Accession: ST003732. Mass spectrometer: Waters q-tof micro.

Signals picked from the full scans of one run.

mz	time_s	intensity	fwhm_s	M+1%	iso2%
771.566	255	3.3e3	2	-	-
733.800	255	1.3e3	3	43	-
752.530	255	3.3e3	3	-	-
832.579	255	2.1e3	4	-	-
732.202	255	1.3e3	1	-	-
678.543	255	8.9e3	3	41	11
768.555	256	2.4e3	2	-	-
759.483	256	1.9e3	3	81	-
769.583	256	1.6e3	4	-	-
631.563	256	1.5e3	3	-	-
759.083	256	1.0e4	2	-	-
759.228	256	7.7e3	1	11	-
760.389	256	3.2e3	2	-	-
741.524	256	2.7e3	2	-	-
759.376	256	1.8e3	2	138	-
760.491	256	1.6e3	2	-	-
797.515	256	1.5e3	2	-	-
551.504	256	9.6e3	3	40	7
740.534	256	7.1e3	3	-	-
536.505	256	5.0e3	3	46	12
890.583	256	3.8e3	5	-	-
759.383	256	1.5e3	2	-	-
732.403	256	1.4e3	2	-	-
753.524	256	1.3e3	2	-	-
907.607	256	1.8e3	3	36	-
339.288	256	1.8e3	3	-	-
1159.843	256	1.4e3	3	-	-
767.559	257	1.1e4	3	-	-
742.573	257	7.6e3	4	41	-
758.286	257	1.4e3	2	-	-
630.554	257	7.5e3	5	23	-
774.543	257	1.8e3	2	-	-
806.555	257	1.5e3	2	-	-
756.550	257	9.9e3	6	41	-
796.522	257	6.5e3	6	48	-
771.514	257	7.0e3	4	50	-
858.600	257	2.9e3	3	56	-
732.470	257	2.4e3	2	-	-
822.605	257	2.3e3	2	-	-
794.587	257	2.1e3	3	-	-
1147.337	257	1.5e3	2	-	-
812.545	258	7.3e3	10	42	-
865.572	258	3.0e3	3	-	-
718.549	258	2.6e3	4	-	-
848.538	258	1.9e3	5	57	-
702.537	258	1.9e3	3	-	-
822.515	258	1.7e3	2	-	-
732.922	258	1.7e3	3	-	-
776.551	258	1.3e3	8	-	-
717.560	258	3.0e3	6	-	-
742.522	258	1.5e3	3	-	-
737.567	258	1.5e3	1	-	-
770.509	258	7.7e3	4	-	-
1133.315	258	2.3e3	3	123	-
731.580	258	5.5e3	2	-	-
732.617	258	5.4e3	4	75	-
881.595	258	2.9e3	5	55	-
728.532	258	2.9e3	2	-	-
641.552	258	2.8e3	2	-	-
798.530	258	1.8e3	4	-	-
885.543	258	1.8e3	3	-	-
765.538	258	1.7e3	2	-	-
891.588	258	1.4e3	2	-	-
714.540	258	5.8e3	3	39	-
661.526	258	2.9e3	3	47	-
856.583	258	2.2e3	6	-	-
813.547	259	3.9e3	11	-	-
823.526	259	1.5e3	3	-	-
759.494	259	1.5e3	1	-	-
1172.341	259	1.4e3	5	-	-
1147.828	259	1.3e3	4	-	-
884.617	259	6.9e3	3	68	-
718.537	259	2.8e3	3	38	-
1146.324	259	1.9e3	5	146	-
830.558	259	1.8e3	2	-	-
613.555	259	1.7e3	3	-	-
724.527	259	3.6e3	3	-	-
732.465	259	3.1e3	5	-	-
733.844	259	1.5e3	4	-	-
568.486	259	1.4e3	3	-	-
875.565	260	2.8e3	3	-	-
759.312	260	1.3e3	3	-	-
710.512	260	9.9e3	3	54	16
598.487	260	8.3e3	3	-	-
759.082	260	8.0e3	3	-	-
758.472	260	4.1e3	4	-	-
759.634	260	3.3e3	2	-	-
342.246	260	2.7e3	3	-	-
758.393	260	1.5e3	4	-	-
664.490	261	7.2e3	3	-	-
615.534	261	6.0e3	3	47	-
759.229	261	5.5e3	3	-	-
640.583	261	3.1e3	3	-	-
732.926	261	1.7e3	2	-	-
523.475	261	1.4e3	1	-	-
757.546	261	1.3e3	2	-	-
760.389	261	2.1e3	3	-	-
842.568	261	3.3e3	5	55	-
737.533	261	3.3e3	4	-	-
759.385	261	2.0e3	3	-	-
